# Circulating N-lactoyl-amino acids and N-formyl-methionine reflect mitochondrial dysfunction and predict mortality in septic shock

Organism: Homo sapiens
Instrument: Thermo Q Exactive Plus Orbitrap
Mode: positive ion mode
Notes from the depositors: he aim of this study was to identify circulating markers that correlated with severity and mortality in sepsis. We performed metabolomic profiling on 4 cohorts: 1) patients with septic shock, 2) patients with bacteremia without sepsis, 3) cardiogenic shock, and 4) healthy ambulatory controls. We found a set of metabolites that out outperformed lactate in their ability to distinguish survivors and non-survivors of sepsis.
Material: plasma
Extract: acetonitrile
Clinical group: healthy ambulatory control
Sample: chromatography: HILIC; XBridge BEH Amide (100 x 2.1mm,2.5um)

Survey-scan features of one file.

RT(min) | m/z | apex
5.89 | 75.556 | 1.5e5
5.91 | 540.991 | 8.4e5
5.91 | 847.064 | 8.4e5
5.91 | 687.103 | 8.1e5
5.91 | 523.097 | 8.0e5
5.91 | 581.992 | 8.0e5
5.91 | 268.975 | 7.5e5
5.91 | 605.100 | 7.1e5
5.91 | 789.021 | 6.9e5
5.91 | 459.031 | 6.7e5
5.91 | 652.015 | 6.7e5
5.91 | 734.018 | 6.4e5
5.91 | 359.091 | 6.3e5
5.91 | 253.015 | 5.8e5
5.91 | 871.026 | 5.7e5
5.91 | 131.053 | 5.5e5
5.91 | 663.995 | 5.5e5
5.91 | 499.989 | 5.2e5
5.91 | 745.998 | 5.2e5
5.91 | 622.997 | 5.2e5
5.91 | 105.004 | 4.7e5
5.91 | 929.066 | 4.6e5
5.91 | 371.020 | 4.4e5
5.91 | 511.970 | 4.2e5
5.91 | 603.034 | 4.0e5
5.91 | 541.032 | 4.0e5
5.91 | 272.006 | 3.9e5
5.91 | 101.071 | 3.9e5
5.91 | 123.053 | 3.3e5
5.91 | 675.976 | 3.3e5
5.91 | 722.037 | 3.2e5
5.91 | 192.037 | 3.2e5
5.91 | 269.048 | 3.2e5
5.91 | 268.946 | 3.0e5
5.91 | 828.000 | 3.0e5
5.91 | 118.123 | 1.9e5
5.91 | 128.945 | 1.9e5
5.93 | 377.028 | 6.3e5
5.93 | 269.144 | 5.1e5
5.93 | 552.971 | 4.8e5
